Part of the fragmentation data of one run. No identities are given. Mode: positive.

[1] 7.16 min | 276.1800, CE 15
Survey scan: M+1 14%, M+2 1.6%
m/z | Relative intensity
----- | -----
103.0533 | 3
107.0478 | 3
109.0637 | 2
122.1066 | 3
129.0697 | 5
132.0986 | 3
133.0196 | 8
134.1201 | 3
136.0780 | 8
147.0426 | 2
151.1214 | 4
167.1212 | 5
171.0372 | 12
172.0864 | 3
173.0507 | 12
175.0095 | 8
175.0156 | 3
176.0101 | 4
183.0341 | 3
183.0393 | 4
185.1096 | 2
193.0272 | 6
201.0452 | 100
202.0457 | 3
202.0535 | 5
204.1024 | 6
219.0569 | 6
235.0297 | 3

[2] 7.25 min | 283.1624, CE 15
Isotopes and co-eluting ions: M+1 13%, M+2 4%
m/z | Relative intensity
----- | -----
135.0294 | 5
140.0687 | 30
144.1028 | 4
152.0579 | 7
166.0841 | 100
167.0872 | 7

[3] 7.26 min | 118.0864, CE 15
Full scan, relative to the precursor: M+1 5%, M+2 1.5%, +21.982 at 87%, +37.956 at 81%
m/z | Relative intensity
----- | -----
118.0864 | 100
118.1961 | 1

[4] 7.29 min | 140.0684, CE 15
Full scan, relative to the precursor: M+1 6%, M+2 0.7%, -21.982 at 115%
m/z | Relative intensity
----- | -----
120.9061 | 62
140.0671 | 86
140.0714 | 100

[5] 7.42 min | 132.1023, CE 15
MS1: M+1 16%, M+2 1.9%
m/z | Relative intensity
----- | -----
102.2039 | 100
117.0583 | 78

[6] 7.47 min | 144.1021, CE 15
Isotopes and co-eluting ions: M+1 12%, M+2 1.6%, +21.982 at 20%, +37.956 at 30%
m/z | Relative intensity
----- | -----
102.0526 | 4
144.1009 | 100

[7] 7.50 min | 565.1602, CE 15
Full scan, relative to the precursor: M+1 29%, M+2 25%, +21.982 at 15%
m/z | Relative intensity
----- | -----
124.1103 | 6
146.0655 | 7
174.8866 | 43
182.0540 | 7
184.0694 | 16
184.0757 | 16
213.0992 | 7
242.9585 | 6
256.0250 | 7
262.1436 | 6
280.1827 | 9
309.1796 | 6
314.8242 | 6
377.2282 | 8
390.1596 | 6
391.2015 | 10
393.2087 | 9
403.3298 | 6
427.2298 | 8
430.2408 | 7
448.8938 | 9
460.9573 | 6
485.2878 | 7
507.2548 | 5
538.5876 | 10
548.2918 | 8
565.1528 | 54
565.1677 | 100

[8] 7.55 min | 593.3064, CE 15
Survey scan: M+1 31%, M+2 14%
m/z | Relative intensity
----- | -----
142.1048 | 7
145.0984 | 7
164.0702 | 14
165.0763 | 7
180.1028 | 8
185.0690 | 8
212.9985 | 7
239.1175 | 7
284.1512 | 17
285.1579 | 20
321.1592 | 8
343.1625 | 44
343.1741 | 6
344.1657 | 51
344.1748 | 100
345.1767 | 54
346.1736 | 10
395.2221 | 7
408.6833 | 7
413.2335 | 31
436.1505 | 7
468.2495 | 17
469.2526 | 21
470.2569 | 10
470.7515 | 6
471.2608 | 7
521.5606 | 8
557.3450 | 7

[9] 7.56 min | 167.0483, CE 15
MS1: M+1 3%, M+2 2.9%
m/z | Relative intensity
----- | -----
108.0122 | 100
120.0832 | 32
126.0205 | 77
126.0679 | 31
126.1314 | 29
128.0201 | 29
130.0248 | 27
136.0186 | 31
140.0477 | 29
150.0210 | 29
151.1340 | 33
153.0680 | 69
154.0766 | 94
167.0484 | 62

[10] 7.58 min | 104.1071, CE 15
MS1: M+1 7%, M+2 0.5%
m/z | Relative intensity
----- | -----
99.9987 | 3
104.1070 | 100

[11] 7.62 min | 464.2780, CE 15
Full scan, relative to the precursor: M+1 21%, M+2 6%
m/z | Relative intensity
----- | -----
105.0730 | 27
119.0869 | 72
121.1000 | 34
126.0220 | 100
128.0622 | 25
129.0710 | 40
130.0809 | 24
133.1002 | 75
142.0740 | 63
145.1035 | 45
158.1020 | 42
159.1181 | 86
163.1485 | 36
183.1180 | 26
189.1660 | 37
199.1475 | 24
200.0675 | 24
200.1532 | 43
210.0588 | 25
239.1783 | 24
240.1833 | 40
263.1497 | 40
265.1862 | 24
271.2130 | 33
322.2580 | 26
338.2522 | 28
339.2514 | 32
464.2791 | 51

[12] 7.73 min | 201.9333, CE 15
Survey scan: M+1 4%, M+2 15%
m/z | Relative intensity
----- | -----
100.0052 | 13
101.0166 | 51
104.0469 | 27
109.0734 | 72
120.9277 | 17
121.9931 | 14
129.0044 | 22
130.0636 | 17
132.0475 | 22
132.0826 | 15
133.9579 | 15
146.9419 | 40
147.0435 | 15
147.0527 | 21
155.0336 | 15
158.0380 | 39
159.0900 | 13
163.9710 | 100
175.1028 | 45
177.1111 | 17
187.1046 | 17
188.0814 | 13

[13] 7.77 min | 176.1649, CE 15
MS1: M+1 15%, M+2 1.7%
m/z | Relative intensity
----- | -----
107.0370 | 100
119.0870 | 49
120.0795 | 27
132.0450 | 48
150.0361 | 38
151.0601 | 44
152.0587 | 47

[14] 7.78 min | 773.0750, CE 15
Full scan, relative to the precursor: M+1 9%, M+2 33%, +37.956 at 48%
m/z | Relative intensity
----- | -----
148.0039 | 100
149.0045 | 2
150.0000 | 4
273.0176 | 56
274.0200 | 4
275.0150 | 5
398.0318 | 52
399.0330 | 5
400.0291 | 8
523.0471 | 19
525.0394 | 2

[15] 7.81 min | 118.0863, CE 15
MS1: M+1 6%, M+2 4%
m/z | Relative intensity
----- | -----
110.4958 | 12
118.0861 | 100

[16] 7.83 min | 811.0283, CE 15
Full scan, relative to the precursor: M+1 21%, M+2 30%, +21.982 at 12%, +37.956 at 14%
m/z | Relative intensity
----- | -----
126.0217 | 5
185.9596 | 100
186.9616 | 4
187.9570 | 3
251.0371 | 3
310.9735 | 63
311.9749 | 11
311.9868 | 2
312.9532 | 2
312.9722 | 11
332.9532 | 2
435.9852 | 51
436.6774 | 2
436.9760 | 2
436.9897 | 4
437.9761 | 4
437.9873 | 6
437.9969 | 3
560.9958 | 8
562.9937 | 3
648.3815 | 2

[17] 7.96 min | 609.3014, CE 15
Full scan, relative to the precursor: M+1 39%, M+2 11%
m/z | Relative intensity
----- | -----
112.0388 | 6
122.0584 | 4
149.0435 | 7
170.0808 | 3
172.0765 | 4
180.1049 | 7
185.0380 | 3
201.9277 | 4
215.0903 | 6
221.0824 | 10
243.3050 | 3
265.0228 | 5
266.9997 | 13
268.9980 | 4
281.0497 | 15
314.1570 | 4
355.0711 | 25
356.3683 | 3
357.0720 | 4
400.9831 | 5
407.1760 | 3
433.2062 | 4
478.0735 | 3
514.9529 | 6
519.7829 | 4
547.3320 | 3
602.1448 | 4
609.3013 | 100

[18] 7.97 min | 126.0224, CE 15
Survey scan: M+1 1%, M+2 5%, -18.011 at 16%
m/z | Relative intensity
----- | -----
108.0120 | 28
109.0741 | 100

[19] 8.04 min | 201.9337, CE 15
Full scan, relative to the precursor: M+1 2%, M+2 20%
m/z | Relative intensity
----- | -----
103.0541 | 77
109.1034 | 51
114.0530 | 44
115.0537 | 91
116.0631 | 35
131.0837 | 37
132.0425 | 44
135.0921 | 100
143.0193 | 33
145.0676 | 79
146.9389 | 53
157.0991 | 51
163.9666 | 47
163.9727 | 81
164.0641 | 86
164.0795 | 33
168.0713 | 51
174.1265 | 37
176.0607 | 47
181.9818 | 72
188.0819 | 35
190.0848 | 34

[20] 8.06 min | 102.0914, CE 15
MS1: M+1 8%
m/z | Relative intensity
----- | -----
100.6960 | 55
101.1395 | 47
102.0914 | 100

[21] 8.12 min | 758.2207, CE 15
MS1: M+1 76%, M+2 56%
m/z | Relative intensity
----- | -----
147.0662 | 38
184.0699 | 12
201.9337 | 14
207.0307 | 18
208.0306 | 16
221.0851 | 42
267.0005 | 28
268.9970 | 11
281.0477 | 100
281.0540 | 55
282.0476 | 21
282.0583 | 11
283.0465 | 28
283.0546 | 10
324.9836 | 16
326.9580 | 13
326.9683 | 27
327.9651 | 17
341.0170 | 53
341.0257 | 26
342.0218 | 20
355.0690 | 37
415.0353 | 29
429.0900 | 10
479.8648 | 10
503.1139 | 22
573.1320 | 10
758.2206 | 16

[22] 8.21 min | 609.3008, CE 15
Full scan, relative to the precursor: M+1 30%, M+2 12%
m/z | Relative intensity
----- | -----
124.9756 | 1
126.0217 | 1
168.1868 | 1
169.9870 | 1
177.0923 | 1
180.1019 | 8
181.1059 | 1
185.9590 | 1
199.1391 | 1
221.0837 | 1
266.9929 | 1
300.1653 | 1
303.1708 | 1
346.7754 | 1
347.1564 | 1
355.0691 | 2
356.0730 | 1
357.0758 | 1
400.9858 | 1
463.9665 | 1
569.1113 | 1
599.2302 | 1
609.3005 | 100

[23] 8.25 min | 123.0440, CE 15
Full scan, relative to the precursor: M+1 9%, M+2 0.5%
m/z | Relative intensity
----- | -----
111.6063 | 100

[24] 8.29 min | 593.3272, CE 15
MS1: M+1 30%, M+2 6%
m/z | Relative intensity
----- | -----
344.1727 | 1
593.3267 | 100

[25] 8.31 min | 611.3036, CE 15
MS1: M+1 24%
m/z | Relative intensity
----- | -----
121.0861 | 3
126.0543 | 3
130.0859 | 3
151.0790 | 3
158.1100 | 2
169.9813 | 3
180.1015 | 100
181.1061 | 8
221.0854 | 3
231.0443 | 7
266.9930 | 3
281.0504 | 7
284.1577 | 5
284.1705 | 3
303.1703 | 4
304.1743 | 3
331.3396 | 3
355.0694 | 10
356.0771 | 3
402.9732 | 3
438.1408 | 3
441.2777 | 3
453.0529 | 3
493.2488 | 3
545.5468 | 3
552.2509 | 3
552.2627 | 3
611.3024 | 75

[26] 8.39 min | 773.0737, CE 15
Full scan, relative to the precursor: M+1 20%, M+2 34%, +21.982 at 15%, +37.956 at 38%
m/z | Relative intensity
----- | -----
148.0039 | 100
149.0064 | 4
149.9993 | 5
273.0179 | 63
274.0211 | 3
275.0134 | 3
398.0314 | 51
399.0338 | 6
400.0274 | 5
400.0358 | 3
523.0447 | 19
525.0432 | 3

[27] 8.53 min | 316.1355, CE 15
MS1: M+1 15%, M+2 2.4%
m/z | Relative intensity
----- | -----
104.0490 | 36
106.0643 | 53
107.0516 | 43
109.1041 | 34
117.0441 | 34
123.0761 | 43
125.0175 | 33
133.0993 | 44
136.0667 | 46
137.0699 | 100
137.0745 | 44
151.0201 | 57
155.0897 | 55
162.1013 | 37
165.1154 | 38
167.0471 | 33
183.0908 | 71
194.1140 | 36
195.1059 | 43
196.0890 | 48
196.0937 | 68
201.0992 | 37
204.0980 | 34
205.1069 | 37
215.1142 | 37
254.0187 | 43
271.1759 | 37
316.1364 | 72

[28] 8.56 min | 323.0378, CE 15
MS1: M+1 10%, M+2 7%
m/z | Relative intensity
----- | -----
110.0689 | 58
111.0570 | 35
120.0832 | 42
121.0826 | 40
123.0455 | 34
127.8544 | 39
130.0858 | 35
133.0995 | 40
137.0212 | 53
141.0593 | 48
147.0661 | 47
148.0858 | 47
149.0725 | 35
156.0776 | 76
167.0842 | 42
185.0967 | 54
192.1037 | 37
193.1008 | 41
198.0887 | 40
203.0455 | 37
224.0254 | 44
227.0634 | 49
235.0602 | 40
238.0862 | 38
261.0522 | 41
293.2530 | 35
299.2264 | 44
323.0335 | 100

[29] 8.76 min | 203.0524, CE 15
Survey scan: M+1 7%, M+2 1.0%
m/z | Relative intensity
----- | -----
102.9432 | 6
104.1251 | 5
114.0574 | 7
116.0717 | 8
117.0570 | 11
122.0574 | 7
130.0667 | 9
131.0449 | 5
133.0384 | 8
143.0301 | 14
145.0770 | 6
149.0469 | 5
157.0653 | 6
158.0817 | 13
158.1305 | 100
159.0731 | 7
159.1354 | 6
160.0796 | 6
161.1163 | 6
170.0800 | 7
172.0388 | 6
177.1387 | 8
188.0859 | 10
188.1164 | 7
189.0857 | 5
189.0927 | 7
189.1028 | 5
190.0783 | 6

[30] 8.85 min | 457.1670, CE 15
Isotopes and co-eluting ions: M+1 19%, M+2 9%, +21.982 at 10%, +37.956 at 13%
m/z | Relative intensity
----- | -----
113.1077 | 9
125.0173 | 3
126.0247 | 3
127.0324 | 6
184.0903 | 100
185.0967 | 25
186.0870 | 4
186.1049 | 8
230.0962 | 3
310.1151 | 13
326.1095 | 10
339.0211 | 2

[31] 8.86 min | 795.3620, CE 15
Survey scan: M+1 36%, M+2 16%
m/z | Relative intensity
----- | -----
197.1378 | 1
506.2713 | 1
533.2749 | 1
635.3007 | 2
635.3160 | 6
636.3221 | 1
663.2993 | 3
663.3134 | 1
664.3165 | 2
665.3137 | 1
680.3314 | 1
681.3177 | 9
682.3251 | 6
683.3257 | 1
693.1766 | 1
706.3430 | 5
706.3687 | 1
707.3489 | 1
707.3605 | 3
776.1275 | 1
778.3344 | 15
778.3530 | 4
779.3370 | 7
779.3610 | 1
780.3219 | 1
780.3369 | 3
781.3354 | 1
795.3616 | 100

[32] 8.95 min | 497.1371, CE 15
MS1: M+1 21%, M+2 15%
m/z | Relative intensity
----- | -----
116.0170 | 4
120.0441 | 4
127.0327 | 7
130.0500 | 32
131.0535 | 2
142.0327 | 4
143.0287 | 3
148.0394 | 19
164.9886 | 27
166.9862 | 3
170.0263 | 3
172.0598 | 8
180.9830 | 15
183.0586 | 2
186.1059 | 22
187.0538 | 3
187.1085 | 2
189.0335 | 4
194.0144 | 6
208.9784 | 5
209.0377 | 7
224.0615 | 8
229.0639 | 5
247.0749 | 5
268.0512 | 100
269.0540 | 10
270.0491 | 12
275.0691 | 5

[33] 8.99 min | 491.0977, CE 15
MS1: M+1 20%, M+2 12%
m/z | Relative intensity
----- | -----
147.0678 | 4
163.9804 | 5
164.9879 | 38
180.9820 | 9
186.1064 | 14
190.9654 | 3
193.1461 | 3
207.0219 | 62
207.9733 | 3
208.9794 | 6
209.1713 | 3
222.0482 | 13
223.0522 | 14
224.0627 | 11
268.0476 | 8
304.9913 | 100
320.9857 | 71
332.9821 | 5
348.0677 | 3
348.9816 | 6
364.0623 | 5
364.0724 | 3
376.9786 | 15
392.0609 | 32
408.0552 | 53
436.0432 | 3
436.0540 | 13
491.0977 | 72

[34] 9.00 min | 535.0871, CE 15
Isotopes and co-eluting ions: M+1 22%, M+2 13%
m/z | Relative intensity
----- | -----
281.0506 | 5
320.0436 | 3
491.0974 | 100
492.1008 | 25
493.0914 | 11
493.1034 | 6

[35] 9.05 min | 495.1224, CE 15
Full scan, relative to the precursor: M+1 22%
m/z | Relative intensity
----- | -----
127.0343 | 5
130.0506 | 8
148.0400 | 7
164.9888 | 45
166.9844 | 7
180.9834 | 20
184.0727 | 5
186.1060 | 26
194.0162 | 4
207.0222 | 42
208.9784 | 6
209.0210 | 4
222.0437 | 5
223.0528 | 8
224.0613 | 17
268.0514 | 100
269.0539 | 9
270.0442 | 4
304.9914 | 48
305.9951 | 7
306.9893 | 7
320.9872 | 36
364.0635 | 4
376.9727 | 6
392.0598 | 17
408.0551 | 31
409.0592 | 4
436.0481 | 5

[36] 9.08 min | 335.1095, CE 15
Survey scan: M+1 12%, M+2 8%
m/z | Relative intensity
----- | -----
107.0856 | 86
109.0631 | 49
113.0188 | 55
115.0520 | 51
119.0712 | 53
120.0795 | 100
122.0473 | 61
128.0572 | 65
130.0633 | 49
130.0710 | 51
131.0686 | 74
143.0886 | 49
156.0630 | 51
158.1315 | 50
167.0808 | 58
171.1172 | 60
179.0872 | 75
180.0918 | 51
194.1044 | 91
194.1527 | 68
199.0465 | 50
219.1187 | 71
240.2704 | 56
241.2669 | 59
241.2750 | 56
247.0772 | 56
281.1839 | 82
325.9722 | 62

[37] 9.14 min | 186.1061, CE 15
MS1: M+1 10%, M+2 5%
m/z | Relative intensity
----- | -----
100.0213 | 22
100.0746 | 23
100.0791 | 14
101.0738 | 3
101.0784 | 10
110.0055 | 5
114.1142 | 14
115.0545 | 6
116.0506 | 5
117.0678 | 4
127.0316 | 100
128.0346 | 15
128.8989 | 5
129.0278 | 7
130.0674 | 5
131.0742 | 3
133.0156 | 3
134.0925 | 3
150.0102 | 4
151.0336 | 4
168.1597 | 5
169.0423 | 3
186.1053 | 10

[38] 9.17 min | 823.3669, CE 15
m/z | Relative intensity
----- | -----
176.8796 | 20
243.9459 | 12
323.1373 | 10
486.2516 | 9
549.1519 | 10
555.2043 | 11
559.1560 | 15
566.5206 | 13
581.7784 | 12
601.1651 | 12
607.1535 | 12
611.2688 | 11
616.3148 | 14
635.3444 | 10
656.3639 | 15
722.2227 | 10
724.5451 | 16
738.4186 | 13
739.3681 | 15
752.9540 | 14
765.4744 | 23
779.3152 | 13
779.3393 | 15
791.0007 | 13
797.3658 | 11
800.3307 | 11
823.3548 | 67
823.3761 | 100

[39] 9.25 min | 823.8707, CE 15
m/z | Relative intensity
----- | -----
176.8767 | 100
178.8743 | 28
227.1732 | 9
243.9521 | 8
250.0919 | 17
297.0933 | 9
322.9648 | 7
370.0588 | 7
383.9997 | 16
421.9658 | 10
454.6927 | 8
510.6655 | 9
559.1729 | 9
590.6031 | 19
619.2942 | 11
640.7773 | 11
646.1552 | 11
682.8932 | 8
728.5187 | 12
763.4640 | 9
765.8722 | 8
766.4773 | 8
779.1967 | 7
780.2936 | 9
789.5163 | 10
801.8217 | 8
802.8923 | 8
808.2577 | 8

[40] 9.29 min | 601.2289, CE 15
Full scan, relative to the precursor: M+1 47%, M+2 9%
m/z | Relative intensity
----- | -----
160.9631 | 4
176.8754 | 100
178.8739 | 12
212.8568 | 6
230.9224 | 4
250.8059 | 10
250.8109 | 10
264.0343 | 4
293.8990 | 3
298.7886 | 6
309.9670 | 5
320.0405 | 3
330.2241 | 6
364.1370 | 4
364.1950 | 5
372.7479 | 4
380.0675 | 5
385.0722 | 5
388.7177 | 5
413.2269 | 3
432.1158 | 6
433.1318 | 3
469.1488 | 5
482.1284 | 7
553.1613 | 7
561.1779 | 6
575.1652 | 4
586.1971 | 5

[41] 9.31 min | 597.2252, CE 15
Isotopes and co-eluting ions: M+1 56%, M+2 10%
m/z | Relative intensity
----- | -----
131.0844 | 5
176.8747 | 100
178.8757 | 12
212.8518 | 5
243.9403 | 5
250.8033 | 4
265.8803 | 5
284.1189 | 5
333.0300 | 4
348.1622 | 4
377.1823 | 4
387.1133 | 4
404.1086 | 6
449.1872 | 7
449.1993 | 6
458.1529 | 5
461.1288 | 6
470.1948 | 4
483.3452 | 5
533.0109 | 10
534.1094 | 6
545.2924 | 13
550.1432 | 6
557.2187 | 9
558.2299 | 5
579.1900 | 4
583.1552 | 4
597.2242 | 12

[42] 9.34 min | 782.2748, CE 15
m/z | Relative intensity
----- | -----
102.1274 | 4
176.8756 | 100
178.8725 | 16
185.0421 | 4
233.9646 | 3
243.0125 | 7
255.9444 | 4
279.0683 | 3
282.9458 | 4
314.7845 | 5
435.0141 | 9
450.7209 | 4
452.6924 | 7
454.7010 | 4
454.9024 | 3
471.0306 | 3
483.5306 | 4
492.1750 | 4
524.7568 | 4
624.7130 | 4
686.6818 | 3
728.5214 | 5
728.5382 | 7
741.2298 | 3
751.2196 | 3
751.7510 | 4
782.2667 | 48
782.2839 | 53

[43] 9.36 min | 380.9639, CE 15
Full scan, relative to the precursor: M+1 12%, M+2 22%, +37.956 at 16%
m/z | Relative intensity
----- | -----
157.0443 | 51
157.0634 | 24
162.8765 | 40
174.8954 | 51
174.9234 | 21
175.0593 | 22
176.8764 | 62
188.9141 | 35
216.9027 | 49
243.9139 | 91
243.9197 | 30
245.9105 | 21
245.9188 | 92
245.9229 | 44
261.1865 | 26
286.1219 | 22
290.0465 | 28
316.9455 | 27
318.9642 | 33
324.9913 | 24
326.8961 | 36
329.0374 | 24
341.0095 | 29
362.9482 | 100
364.0688 | 33
365.1612 | 24
365.9853 | 35
380.9644 | 62

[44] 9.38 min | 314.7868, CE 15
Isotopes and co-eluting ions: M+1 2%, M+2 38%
m/z | Relative intensity
----- | -----
176.8755 | 100
178.8714 | 14
178.8766 | 17

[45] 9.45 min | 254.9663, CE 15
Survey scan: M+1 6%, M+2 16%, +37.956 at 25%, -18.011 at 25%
m/z | Relative intensity
----- | -----
131.0726 | 39
135.1050 | 47
144.0941 | 39
238.1243 | 100

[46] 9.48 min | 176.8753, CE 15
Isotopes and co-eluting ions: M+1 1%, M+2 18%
m/z | Relative intensity
----- | -----
102.9189 | 24
105.1083 | 40
105.9188 | 19
106.8608 | 20
108.0155 | 25
114.1535 | 75
115.0617 | 28
118.0605 | 24
121.0273 | 25
124.0478 | 75
125.1286 | 29
129.9689 | 51
130.8646 | 21
132.8834 | 40
135.0148 | 39
136.8391 | 21
138.8535 | 37
139.0321 | 42
141.9117 | 34
142.8885 | 37
145.0504 | 57
146.0781 | 36
159.8316 | 100
160.0770 | 27
160.9963 | 37
163.9663 | 48
169.1613 | 37
176.8742 | 84

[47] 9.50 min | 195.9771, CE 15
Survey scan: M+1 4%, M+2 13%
m/z | Relative intensity
----- | -----
196.0728 | 100

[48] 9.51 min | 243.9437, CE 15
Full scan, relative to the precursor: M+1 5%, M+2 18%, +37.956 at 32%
m/z | Relative intensity
----- | -----
130.9574 | 41
132.8813 | 29
141.0466 | 100
191.0020 | 27
199.0686 | 36
202.1076 | 38

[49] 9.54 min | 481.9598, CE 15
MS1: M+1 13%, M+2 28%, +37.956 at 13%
m/z | Relative intensity
----- | -----
110.8717 | 1
120.0509 | 2
133.9149 | 1
138.8996 | 1
167.8201 | 2
176.8741 | 9
179.8248 | 2
189.9032 | 1
193.1267 | 2
201.9792 | 2
222.1170 | 1
249.2776 | 2
262.9776 | 2
285.2684 | 2
285.9157 | 1
286.9184 | 1
332.0065 | 2
340.9741 | 2
350.6898 | 2
356.6713 | 3
365.7762 | 1
369.9619 | 2
386.0845 | 2
387.9708 | 6
413.6774 | 1
462.9596 | 2
468.1173 | 1
481.9587 | 100

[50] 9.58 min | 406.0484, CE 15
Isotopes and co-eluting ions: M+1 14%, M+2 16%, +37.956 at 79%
m/z | Relative intensity
----- | -----
127.0989 | 21
132.8794 | 22
160.8846 | 45
165.9617 | 21
176.8827 | 25
178.8679 | 23
178.8754 | 98
179.8781 | 26
180.0067 | 26
180.8717 | 100
191.2457 | 21
195.9749 | 41
224.8182 | 22
250.8082 | 19
255.7903 | 58
273.9999 | 29
278.0810 | 22
301.1982 | 40
307.9500 | 33
310.0152 | 46
310.0269 | 30
311.0247 | 30
317.9680 | 29
345.7646 | 21
359.0507 | 22
388.1016 | 30
388.4756 | 45
406.0462 | 32

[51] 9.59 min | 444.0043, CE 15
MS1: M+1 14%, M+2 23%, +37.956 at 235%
m/z | Relative intensity
----- | -----
124.9226 | 7
125.0721 | 10
165.9675 | 16
176.8755 | 100
178.8696 | 73
178.8766 | 31
180.8669 | 5
203.9007 | 4
212.8532 | 4
217.9205 | 6
218.8944 | 4
232.1200 | 4
242.0886 | 7
251.0315 | 13
256.8950 | 4
256.9713 | 4
258.8984 | 4
285.0515 | 4
314.9620 | 37
332.0770 | 6
332.9837 | 23
334.9865 | 5
348.0582 | 4
350.0232 | 4
352.0090 | 4
368.9755 | 8
427.9920 | 7
428.0133 | 8

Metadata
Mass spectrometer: Waters SYNAPT G2-S
